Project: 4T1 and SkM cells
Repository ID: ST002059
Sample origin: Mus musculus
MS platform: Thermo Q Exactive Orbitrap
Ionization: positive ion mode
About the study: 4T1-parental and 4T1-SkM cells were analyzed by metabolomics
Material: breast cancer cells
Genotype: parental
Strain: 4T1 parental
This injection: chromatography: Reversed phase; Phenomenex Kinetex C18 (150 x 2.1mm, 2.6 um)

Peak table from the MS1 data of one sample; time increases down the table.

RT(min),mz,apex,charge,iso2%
0.90,185.154,3.2e4,-,-
0.90,318.119,1.3e5,-,-
0.90,172.133,2.5e4,-,-
0.91,147.044,4.3e5,-,-
0.91,114.055,1.1e5,-,-
0.91,132.066,9.3e4,-,-
0.91,119.049,4.7e5,-,-
0.91,204.063,3.1e5,-,-
0.91,226.045,1.4e5,-,-
0.91,177.102,6.9e4,-,-
0.91,154.047,3.7e4,-,-
0.92,118.123,3.3e5,-,-
0.92,164.057,1.4e5,-,-
0.92,205.118,1.3e5,-,-
0.92,189.073,6.1e4,-,-
0.92,201.985,3.2e4,-,-
0.92,171.063,3.2e4,-,-
0.92,241.973,3.1e4,-,-
0.92,219.987,2.9e4,-,-
0.92,155.070,2.8e4,-,-
0.93,322.106,7.0e4,-,-
0.93,262.906,6.6e4,-,-
0.93,174.995,4.8e4,-,-
0.93,245.945,4.3e4,-,-
0.93,128.019,3.5e4,-,-
0.93,168.961,2.8e4,-,-
0.93,138.495,2.5e4,-,-
0.93,240.924,2.4e4,-,-
0.93,138.906,2.0e4,-,-
0.93,236.956,3.7e4,-,-
0.93,189.959,3.4e4,-,-
0.93,83.022,2.8e4,-,-
0.94,198.087,9.7e4,-,-
0.94,260.160,7.8e4,-,-
0.94,198.011,6.4e4,-,-
0.94,275.934,5.0e4,-,-
0.94,153.041,4.3e4,-,-
0.94,89.071,3.8e4,-,-
0.94,173.916,3.5e4,-,-
0.94,260.010,3.1e4,-,-
0.94,153.054,3.1e4,-,-
0.94,143.011,2.7e4,-,-
0.94,83.517,2.2e4,-,-
0.94,149.060,2.0e4,-,-
0.94,244.645,7.2e4,-,-
0.94,232.129,6.2e4,-,-
0.94,238.927,4.4e4,-,-
0.94,106.050,1.9e4,-,-
0.94,83.038,1.9e4,-,-
0.95,537.168,4.8e5,1,-
0.95,314.145,2.7e5,1,-
0.95,353.040,1.5e5,-,-
0.95,349.028,1.3e5,-,-
0.95,307.044,1.3e5,-,-
0.95,394.067,1.2e5,-,-
0.95,270.085,8.4e4,-,-
0.95,411.029,8.1e4,-,-
0.95,351.025,3.7e4,-,-
0.95,131.070,2.9e4,-,-
0.95,429.039,2.7e4,-,-
0.95,309.202,2.5e4,-,-
0.96,174.534,3.2e5,2,-
0.96,138.043,3.1e5,-,-
0.96,559.150,2.7e5,-,-
0.96,257.045,9.5e4,-,-
0.96,195.048,9.0e4,-,-
0.96,215.561,6.5e4,-,-
0.96,163.026,6.0e4,-,-
0.96,133.049,5.5e4,-,-
0.96,146.118,4.7e4,-,-
0.96,150.113,4.8e5,1,-
0.96,223.165,2.6e5,-,-
0.96,160.097,2.0e5,-,-
0.96,189.123,1.6e5,-,-
0.96,129.026,1.1e5,-,-
0.96,468.169,7.7e4,-,-
0.96,239.034,6.7e4,-,-
0.96,174.991,3.9e4,-,-
0.96,149.557,3.8e4,-,-
0.96,72.044,3.6e4,-,-
0.96,100.529,3.2e4,-,-
0.96,216.063,3.1e4,-,-
0.96,123.117,2.9e4,-,-
0.96,129.054,2.9e4,-,-
0.97,198.007,1.8e5,-,-
0.97,162.998,1.5e5,-,-
0.97,140.534,5.2e4,-,-
0.97,135.080,4.1e4,-,-
0.97,265.175,2.9e4,-,-
0.97,69.070,8.6e4,-,-
0.97,124.039,7.2e4,-,-
0.97,115.075,7.0e4,-,-
0.97,175.108,5.3e4,-,-
0.97,73.028,4.1e4,-,-
0.97,143.107,3.7e4,-,-
0.97,115.087,2.4e4,-,-
0.98,110.522,1.5e5,-,-
0.98,239.102,1.2e5,-,-
0.98,233.149,9.1e4,-,-
0.98,176.066,9.1e4,-,-
0.98,133.099,6.2e4,-,-
0.98,81.070,4.7e4,-,-
0.98,154.084,4.1e4,-,-
0.98,203.067,2.9e4,-,-
0.98,190.971,2.7e4,-,-
0.98,75.100,2.4e4,-,-
0.98,241.180,1.7e4,-,-
0.99,160.133,1.7e5,-,-
0.99,219.134,1.5e5,-,-
0.99,99.014,7.8e4,-,-
0.99,168.990,4.5e4,-,-
0.99,141.978,3.5e4,-,-
0.99,161.969,1.8e4,-,-
0.99,170.958,3.6e4,-,-
0.99,261.490,3.2e4,-,-
0.99,138.495,2.9e4,-,-
0.99,113.023,1.8e4,-,-
1.00,194.118,3.1e4,-,-
1.00,247.128,3.0e4,-,-
1.00,127.087,2.3e4,-,-
1.00,137.060,1.8e4,-,-
1.01,94.065,4.6e4,-,-
1.01,127.050,2.0e4,-,-
1.01,120.081,1.9e4,-,-
1.01,110.522,1.6e5,-,-
1.01,99.014,8.3e4,-,-
1.01,124.039,7.0e4,-,-
1.01,466.112,3.0e4,-,-
1.01,140.002,1.9e4,-,-
1.01,135.117,1.5e4,-,-
1.02,428.036,2.0e5,-,-
1.02,252.144,1.6e5,-,-
1.02,274.126,1.5e5,-,-
1.02,188.092,8.0e4,-,-
1.02,206.102,6.6e4,-,-
1.02,111.537,4.1e4,-,-
1.02,228.084,1.1e5,-,-
1.02,133.099,9.5e4,-,-
1.02,328.150,7.6e4,-,-
1.02,83.517,3.0e4,-,-
1.03,176.066,1.2e5,-,-
1.03,323.069,1.2e5,-,-
1.03,257.080,9.0e4,-,-
1.03,216.054,5.1e4,-,-
1.03,270.145,3.3e4,-,-
1.03,351.041,3.2e4,-,-
1.03,342.166,1.9e4,-,-
1.03,116.524,1.9e4,-,-
1.04,181.026,2.2e5,-,-
1.04,226.084,1.5e5,-,-
1.04,203.008,8.8e4,-,-
1.04,198.053,7.7e4,-,-
1.04,245.099,7.1e4,-,-
1.04,111.968,5.6e4,-,-
1.04,140.082,2.3e4,-,-
1.04,204.087,2.3e4,-,-
1.04,176.992,2.0e4,-,-
1.04,107.085,1.8e4,-,-
1.04,227.127,1.7e4,-,-
1.04,74.060,3.5e5,-,-
1.04,100.050,4.4e4,-,-
1.04,183.945,3.8e4,-,-
1.04,236.994,2.8e4,-,-
1.04,215.979,2.6e4,-,-
1.04,105.042,2.6e4,-,-
1.04,81.014,2.2e4,-,-
1.04,193.131,2.1e4,-,-
1.04,223.169,1.8e4,-,-
1.04,199.029,1.5e4,-,-
1.05,156.984,1.7e5,-,-
1.05,192.788,4.4e4,-,-
1.05,128.107,4.1e4,-,-
1.05,115.957,4.0e4,-,-
1.05,152.947,3.7e4,-,-
1.05,194.096,3.1e4,-,-
1.05,179.128,3.1e4,-,-
1.05,106.050,1.8e4,-,-
1.05,203.139,1.5e5,-,-
1.06,189.123,9.8e4,-,-
1.06,249.144,3.9e4,-,-
1.06,125.530,2.7e4,-,-
1.06,127.050,2.4e4,-,-
1.07,506.562,8.3e4,3,-
1.07,215.139,8.3e4,-,-
1.07,261.144,6.8e4,-,-
1.07,247.166,2.2e4,-,-
1.07,68.993,3.2e4,-,-
1.07,269.247,2.4e4,-,-
1.08,113.035,4.1e4,-,-
1.08,157.974,1.6e4,-,-
1.09,151.097,3.4e5,-,-
1.09,110.522,1.7e5,-,-
1.09,168.123,1.1e5,-,-
1.09,192.123,1.1e5,-,-
1.09,89.060,8.7e4,-,-
1.09,101.528,8.2e4,-,-
1.09,214.105,7.5e4,-,-
1.09,196.154,7.3e4,-,-
1.09,187.058,4.6e4,-,-
1.09,105.520,4.1e4,-,-
1.09,171.138,2.8e4,-,-
1.09,103.039,1.8e4,-,-
1.09,117.055,1.4e4,-,-
1.09,280.129,5.9e4,-,-
1.09,208.118,4.8e4,-,-
1.09,230.100,4.2e4,-,-
1.10,269.113,9.4e4,-,-
1.10,310.176,5.4e4,-,-
1.10,217.105,4.1e4,-,-
1.10,130.533,3.1e4,-,-
1.10,168.131,5.9e4,-,-
1.10,138.055,3.2e4,-,-
1.10,330.166,1.4e4,-,-
1.11,116.053,6.4e4,-,-
1.11,232.980,6.1e4,-,-
1.11,105.042,2.3e4,-,-
1.11,197.117,1.8e4,-,-
1.12,203.139,1.3e5,-,-
1.12,113.035,4.0e4,-,-
1.12,148.097,2.6e4,-,-
1.12,112.037,1.7e4,-,-
1.12,72.937,1.5e4,-,-
1.12,124.112,1.4e4,-,-
1.12,189.123,3.2e5,-,-
1.12,158.981,5.7e4,-,-
1.12,280.162,4.9e4,-,-
1.12,209.154,2.5e4,-,-
1.12,187.096,1.9e4,-,-
1.12,170.118,1.6e4,-,-
1.12,113.107,1.5e4,-,-
1.13,337.081,1.7e5,-,-
1.13,307.083,1.5e5,-,-
1.13,171.006,9.0e4,-,-
1.13,198.011,8.6e4,-,-
1.13,220.934,5.5e4,-,-
1.13,239.102,4.7e4,-,-
1.13,183.610,3.0e4,-,-
1.13,200.007,2.8e4,-,-
1.13,193.131,2.2e4,-,-
1.13,111.092,1.7e4,-,-
1.14,87.044,9.4e4,-,-
1.14,141.014,2.3e4,-,-
1.14,73.532,2.2e4,-,-
1.14,104.008,1.9e4,-,-
1.14,107.085,1.8e4,-,-
1.14,572.521,3.4e4,-,-
1.15,200.089,1.2e5,-,-
1.15,178.107,8.5e4,-,-
1.15,108.536,2.7e4,-,-
1.15,269.283,2.2e4,-,-
1.15,129.054,2.0e4,-,-
1.15,182.962,1.9e4,-,-
1.15,96.961,1.9e4,-,-
1.15,178.086,1.9e4,-,-
1.15,113.035,4.4e4,-,-
1.15,114.026,2.5e4,-,-
1.15,193.028,1.8e4,-,-
1.15,179.064,1.8e4,-,-
1.15,184.112,1.8e4,-,-
1.15,208.982,1.5e4,-,-
1.16,143.040,2.1e5,-,-
1.16,180.990,8.6e4,-,-
1.16,224.011,3.5e4,-,-
1.16,101.984,3.3e4,-,-
1.16,164.067,2.9e4,-,-
1.16,200.996,2.8e4,-,-
1.16,199.996,2.6e4,-,-
1.16,238.165,2.5e4,-,-
1.16,237.999,2.2e4,-,-
1.16,176.992,1.9e4,-,-
1.16,91.504,1.8e4,-,-
1.16,205.086,1.6e4,-,-
1.16,152.036,1.5e4,-,-
1.17,253.118,1.6e5,-,-
1.17,99.014,1.0e5,-,-
1.17,104.523,5.1e4,-,-
1.17,138.055,3.0e4,-,-
1.17,118.065,1.9e4,-,-
1.17,97.514,1.0e5,-,-
1.17,113.035,2.6e4,-,-
1.17,172.097,2.3e4,-,-
1.17,113.023,2.0e4,-,-
1.17,75.100,1.5e4,-,-
1.18,110.522,2.1e5,-,-
1.18,173.030,1.6e5,-,-
1.18,130.522,2.4e4,-,-
1.18,269.247,1.9e4,-,-
1.18,209.043,1.9e4,-,-
1.18,163.075,1.8e4,-,-
1.18,116.972,1.5e4,-,-
1.18,146.961,1.4e4,-,-
1.19,91.524,4.3e4,-,-
1.19,176.092,3.9e4,-,-
1.19,109.042,3.7e4,-,-
1.19,94.547,2.5e4,-,-
1.19,119.014,2.3e4,-,-
1.19,181.014,2.0e4,-,-
1.19,72.937,1.7e4,-,-
1.19,141.014,1.4e4,-,-
1.19,181.122,3.0e4,-,-
1.20,190.144,1.4e5,-,-
1.20,193.974,8.3e4,-,-
1.20,103.532,1.8e4,-,-
1.20,188.128,1.8e4,-,-
1.20,176.030,1.6e4,-,-
1.21,145.035,4.5e5,1,-
1.21,123.046,3.6e4,-,-
1.21,200.991,2.2e4,-,-
1.21,201.991,1.7e4,-,-
1.21,237.221,1.5e4,-,-
1.21,169.017,1.3e4,-,-
1.21,173.023,1.6e4,-,-
1.22,171.034,3.0e4,-,-
1.22,252.943,1.7e4,-,-
1.22,184.073,1.6e4,-,-
1.22,157.974,1.7e4,-,-
1.23,129.054,1.8e4,-,-
1.23,225.185,1.5e4,-,-
1.23,183.985,1.4e4,-,-
1.24,75.055,3.3e5,-,-
1.24,85.076,2.7e5,-,-
1.24,311.123,7.9e4,-,-
1.24,87.055,3.6e4,-,-
1.24,282.191,2.5e4,-,-
1.24,128.118,2.5e4,-,-
1.24,115.087,2.3e4,-,-
1.24,111.092,2.3e4,-,-
1.24,223.169,2.1e4,-,-
1.24,114.026,1.9e4,-,-
1.24,82.019,1.7e4,-,-
1.24,176.991,1.7e4,-,-
1.24,169.998,1.6e4,-,-
1.24,99.055,1.1e5,-,-
1.24,113.096,1.9e4,-,-
1.24,123.545,1.6e4,-,-
1.25,222.133,4.7e5,1,-
1.25,244.115,1.9e5,-,-
1.25,110.522,1.8e5,-,-
1.25,160.097,1.7e5,-,-
1.25,247.128,1.4e5,-,-
1.25,194.139,4.7e4,-,-
1.25,104.532,2.8e4,-,-
1.25,127.967,1.8e4,-,-
1.25,124.076,1.5e4,-,-
1.26,217.155,5.3e4,-,-
1.26,113.036,4.6e4,-,-
1.26,282.119,4.0e4,-,-
1.26,219.621,3.4e4,-,-
1.26,100.529,3.1e4,-,-
1.26,129.054,2.2e4,-,-
1.26,205.086,1.7e4,-,-
1.26,201.972,1.5e4,-,-
1.26,245.099,3.0e4,-,-
1.26,161.969,2.1e4,-,-
1.26,198.091,1.5e4,-,-
1.27,267.133,5.1e4,-,-
1.27,211.039,2.5e4,-,-
1.27,196.028,2.4e4,-,-
1.27,81.045,1.8e4,-,-
1.27,100.024,1.7e4,-,-
1.29,179.064,1.5e4,-,-
1.29,218.975,1.4e4,-,-
1.29,110.522,1.7e5,-,-
1.29,281.113,4.4e4,-,-
1.29,300.677,4.0e4,-,-
1.30,168.961,1.3e4,-,-
1.31,147.990,3.2e4,-,-
1.31,158.013,2.2e4,-,-
1.31,215.164,1.9e4,-,-
1.31,230.982,1.7e4,-,-
1.31,70.514,1.5e4,-,-
1.31,76.076,1.4e4,-,-
1.31,106.539,7.3e4,-,-
1.31,109.101,5.5e4,-,-
1.31,164.074,2.7e4,-,-
1.31,297.242,1.9e4,-,-
1.31,184.485,1.8e4,-,-
1.31,103.039,1.8e4,-,-
1.31,128.042,1.8e4,-,-
1.31,392.287,1.7e4,-,-
1.31,205.086,1.6e4,-,-
1.31,175.036,1.4e4,-,-
1.32,110.522,1.8e5,-,-
1.32,155.070,2.8e4,-,-
1.32,176.030,2.3e4,-,-
1.32,129.054,2.1e4,-,-
1.32,178.086,2.0e4,-,-
1.32,141.055,1.9e4,-,-
1.32,312.942,1.7e4,-,-
1.32,170.117,1.6e4,-,-
1.32,159.065,1.3e4,-,-
1.32,85.040,1.3e4,-,-
1.33,194.118,1.7e4,-,-
1.33,236.994,1.7e4,-,-
1.33,163.075,1.5e4,-,-
1.33,250.093,1.1e5,-,-
1.33,214.089,1.5e4,-,-
1.34,103.532,2.4e4,-,-
1.35,92.522,1.3e5,-,-
1.35,127.050,1.1e5,-,-
